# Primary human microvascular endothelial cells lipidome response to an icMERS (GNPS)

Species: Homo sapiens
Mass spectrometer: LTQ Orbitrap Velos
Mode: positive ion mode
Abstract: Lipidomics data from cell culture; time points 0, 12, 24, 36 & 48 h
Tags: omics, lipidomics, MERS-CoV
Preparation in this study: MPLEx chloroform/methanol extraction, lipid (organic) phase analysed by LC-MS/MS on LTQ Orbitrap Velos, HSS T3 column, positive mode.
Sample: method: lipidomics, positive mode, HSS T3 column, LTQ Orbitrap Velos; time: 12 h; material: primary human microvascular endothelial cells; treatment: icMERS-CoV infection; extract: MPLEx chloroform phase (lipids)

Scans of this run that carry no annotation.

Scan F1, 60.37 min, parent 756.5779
[[615.5681,61]; [393.3254,74]; [392.3224,100]; [391.3192,48]; [366.2657,9]; [365.2660,17]; [364.2864,17]; [363.2884,9]; [360.3245,4]; [267.2864,4]; [266.2832,4]; [184.0727,11]; [95.0848,5]]

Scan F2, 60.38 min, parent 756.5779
[[738.6174,16]; [615.5660,100]; [394.2993,4]; [393.3059,19]; [392.3102,21]; [391.3556,8]; [366.2427,18]; [365.2703,37]; [364.3177,33]]

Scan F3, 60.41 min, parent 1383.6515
[[1365.2352,12]; [1328.1479,3]; [1325.0488,8]; [1197.7139,7]; [1194.0393,5]; [1180.9629,11]; [1179.9954,13]; [1045.8639,4]; [1018.7462,9]; [1017.0208,7]; [826.2036,4]; [815.7783,23]; [814.8199,7]; [811.0223,4]; [800.8805,15]; [799.8254,100]; [798.7354,85]; [789.8364,27]; [786.6057,14]; [777.5448,8]; [772.5287,11]; [771.4858,7]; [769.6130,10]; [765.5147,7]; [755.7106,12]; [694.6008,5]; [689.5319,6]; [683.5941,3]; [646.1821,5]; [635.5147,8]; [631.8579,4]; [568.7615,4]]

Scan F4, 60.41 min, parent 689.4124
[[633.4403,88]; [577.3785,100]; [576.3738,3]; [521.3157,55]; [465.2486,4]; [184.0721,5]; [109.1008,4]; [95.0849,4]]

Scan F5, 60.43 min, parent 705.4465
[[696.9669,6]; [688.4995,13]; [687.6280,100]; [686.6660,36]; [673.6697,14]; [670.7825,4]; [669.7634,12]; [661.6718,5]; [660.7695,5]; [659.7194,10]; [649.5634,8]; [647.6161,15]; [645.7140,17]; [641.8414,5]; [627.5579,4]; [602.5236,5]; [589.7067,4]; [587.6392,4]; [579.1461,4]; [575.6165,4]; [564.5273,28]; [561.5817,4]; [559.6016,5]; [547.7129,4]; [531.6168,4]; [519.5072,6]; [518.4897,4]; [516.8986,7]; [503.5125,5]; [393.3280,42]; [392.2873,39]; [365.3079,6]; [314.3373,9]; [313.3552,8]; [185.0210,7]; [184.1000,44]]

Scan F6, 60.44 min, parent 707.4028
[[690.3872,100]; [689.1435,11]; [688.0847,3]; [651.6338,4]; [351.4113,79]; [333.4028,24]; [322.0339,81]; [184.0738,18]]

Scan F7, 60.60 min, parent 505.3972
[[488.4479,17]; [487.5104,100]; [486.5410,7]; [469.5562,8]; [459.5171,5]; [449.4112,4]; [447.7191,4]; [446.7267,4]; [435.4331,5]; [407.2590,5]; [393.3937,5]; [379.3772,9]; [365.4391,7]; [337.4173,4]; [323.3244,4]; [309.3701,6]; [295.3225,6]; [281.2445,4]; [253.2528,4]; [235.1858,4]; [225.1809,3]; [211.2265,3]; [193.2278,8]; [151.1099,8]; [139.0950,4]; [137.1726,5]; [125.1108,3]; [123.1593,6]; [109.0967,4]]

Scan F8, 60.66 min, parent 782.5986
[[764.6390,15]; [723.5721,6]; [641.6030,100]; [394.3086,8]; [393.3136,24]; [392.3116,42]; [391.3460,46]; [390.3465,30]; [389.3868,4]; [365.2504,3]]

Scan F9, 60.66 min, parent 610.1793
[[553.3326,3]; [489.0531,4]; [415.0355,10]; [400.9830,9]; [355.0688,100]; [309.2776,4]; [299.0609,9]; [285.0086,8]; [282.2500,4]; [281.2463,5]; [281.0502,15]; [266.9981,5]; [239.0941,7]; [221.0836,23]; [149.0444,8]]

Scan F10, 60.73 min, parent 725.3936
[[708.5916,54]; [707.7699,100]; [706.9942,29]; [690.7440,7]; [689.6687,8]; [683.7128,7]; [682.7513,8]; [681.6716,7]; [680.7045,7]; [679.9003,6]; [669.6008,47]; [668.6879,11]; [667.7347,10]; [666.6480,29]; [665.7878,5]; [664.8450,9]; [651.7206,7]; [650.8192,5]; [627.7064,38]; [624.5159,5]; [601.6539,20]; [600.6876,7]; [581.7631,5]; [550.5530,8]; [465.3846,5]; [454.5344,8]; [453.4354,8]; [452.5281,7]; [425.4100,7]; [365.2964,72]; [364.3027,84]; [362.3736,27]; [361.3386,29]; [339.9775,5]; [311.2858,7]; [266.1224,5]]

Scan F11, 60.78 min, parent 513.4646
[[496.6549,12]; [495.4109,15]; [243.1796,7]; [219.2061,8]; [203.2174,3]; [202.1774,9]; [201.1399,100]; [187.1191,4]; [173.0702,26]; [145.1169,4]]

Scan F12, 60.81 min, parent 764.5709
[[365.3407,9]; [295.3181,9]; [294.3148,10]; [186.0774,8]; [185.0765,21]; [184.0728,87]; [102.1272,100]]

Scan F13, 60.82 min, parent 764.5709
[[747.6317,6]; [746.6829,6]; [745.8091,4]; [721.6003,15]; [706.7336,6]; [676.3488,3]; [665.6282,3]; [663.6162,6]; [640.6277,4]; [623.5947,9]; [579.5668,100]; [577.5807,6]; [508.3640,3]; [387.3065,3]; [365.3148,34]; [295.2957,8]; [186.0860,6]; [185.0351,20]; [184.1287,53]]

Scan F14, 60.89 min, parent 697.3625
[[680.3319,80]; [679.2448,13]; [339.9732,27]; [323.2969,100]; [305.2772,15]]

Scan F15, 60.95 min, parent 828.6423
[[810.7760,5]; [785.6458,13]; [687.6730,3]; [666.7003,8]; [643.6319,17]; [309.3079,79]; [184.0598,100]]

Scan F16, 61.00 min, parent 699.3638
[[682.1267,100]; [681.0873,10]; [568.6143,7]; [552.6688,3]; [524.6016,4]; [475.4149,3]; [453.4348,4]; [426.3110,5]; [425.3710,3]; [342.1703,6]; [341.0374,3]; [340.0307,6]; [325.3662,16]; [323.3345,32]; [306.3147,4]; [305.2988,9]]

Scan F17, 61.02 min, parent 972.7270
[[972.7407,15]; [963.6069,6]; [955.7479,3]; [954.7745,100]; [927.2509,4]; [912.9339,4]; [841.8482,31]; [840.8038,4]; [834.6646,4]; [833.9242,5]; [810.8195,4]; [787.9665,3]; [753.7316,4]; [673.2703,4]; [648.6747,17]; [630.6490,56]]

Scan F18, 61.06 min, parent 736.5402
[[294.3143,100]; [266.2832,7]; [186.0772,7]; [185.0763,16]; [184.0728,69]]

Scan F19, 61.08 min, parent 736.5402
[[719.6874,26]; [718.9066,28]; [717.7976,8]; [701.7488,20]; [700.6992,3]; [691.6848,6]; [678.7388,4]; [677.7082,4]; [676.8233,9]; [675.8495,5]; [663.4949,87]; [638.7114,7]; [612.7100,5]; [604.7400,3]; [575.6219,6]; [551.6687,23]; [550.8058,4]; [465.3797,10]; [463.4993,6]; [451.5180,6]; [448.4340,8]; [439.4350,7]; [307.2072,8]; [305.3753,5]; [295.3059,6]; [294.3391,100]; [186.0388,9]; [185.0523,12]; [184.0659,45]]

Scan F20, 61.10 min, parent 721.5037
[[704.9052,10]; [703.7158,17]; [686.0071,5]; [676.7512,8]; [665.4356,6]; [663.5909,13]; [595.8846,4]; [592.7600,3]; [580.5219,11]; [579.4767,6]; [561.5741,3]; [553.5161,4]; [371.1179,35]; [367.4507,5]; [359.7166,4]; [353.2996,4]; [336.1735,4]; [185.1469,25]; [184.0807,100]]

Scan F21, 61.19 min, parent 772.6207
[[713.6529,12]; [712.6929,16]; [631.6582,100]; [504.4966,3]; [184.0598,58]]

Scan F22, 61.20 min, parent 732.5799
[[393.2943,3]; [369.3258,21]; [368.3230,29]; [367.3198,16]; [365.2638,4]; [341.2946,12]; [340.2916,21]; [339.2883,12]; [314.2760,4]; [184.0729,100]]

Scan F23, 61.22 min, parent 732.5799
[[714.6154,68]; [591.5794,93]; [420.3233,12]; [419.2850,18]; [418.3094,10]; [394.3105,46]; [393.3032,79]; [392.2902,46]; [369.3095,25]; [368.3173,31]; [367.3152,19]; [366.2477,54]; [365.2650,100]; [364.2705,71]; [341.3011,11]; [340.2921,18]; [339.2866,12]; [184.0533,32]]

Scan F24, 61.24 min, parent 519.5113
[[501.5005,83]; [483.4906,22]; [309.2780,21]; [291.2666,18]; [267.2317,23]; [263.2361,19]; [249.2205,22]; [239.1998,16]; [225.1840,21]; [221.1890,22]; [207.2101,16]; [207.1735,27]; [197.1530,20]; [193.1944,19]; [193.1581,17]; [183.1375,71]; [179.1788,36]; [179.1422,21]; [169.1217,17]; [165.1631,41]; [165.1268,26]; [163.1475,18]; [155.1062,26]; [151.1475,54]; [151.1115,16]; [149.1318,17]; [141.0905,25]; [137.1320,100]; [137.0954,16]; [125.1319,23]; [123.1164,94]; [113.0590,17]; [111.1163,51]; [109.1006,86]; [97.1006,49]; [95.0849,57]]

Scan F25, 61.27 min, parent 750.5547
[[186.0770,10]; [185.0763,23]; [184.0727,100]]

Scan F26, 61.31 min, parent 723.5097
[[706.4590,100]; [705.7625,45]; [704.4707,7]; [688.6827,14]; [678.3721,10]; [668.6733,3]; [667.6198,34]; [665.5645,5]; [664.5261,35]; [663.8290,7]; [636.5772,5]; [622.4550,6]; [599.6179,4]; [580.2130,5]; [552.1602,4]; [524.2585,4]; [364.2246,3]; [349.4302,6]; [339.9670,6]; [184.0545,9]]

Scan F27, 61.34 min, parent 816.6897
[[186.0770,21]; [185.0763,32]; [184.0728,100]; [124.9994,5]]

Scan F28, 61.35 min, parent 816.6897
[[798.7327,35]; [631.6071,14]; [186.0566,22]; [185.0375,40]; [184.0479,100]]

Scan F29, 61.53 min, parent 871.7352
[[855.0430,4]; [853.8580,18]; [836.7149,4]; [813.6799,65]; [812.6847,64]; [811.8668,8]; [689.7410,11]; [688.5704,6]; [687.7096,6]; [686.7028,100]; [685.6779,7]]

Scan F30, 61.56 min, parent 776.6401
[[776.6479,10]; [652.6578,100]; [186.0343,4]; [185.0450,12]; [184.0540,50]]
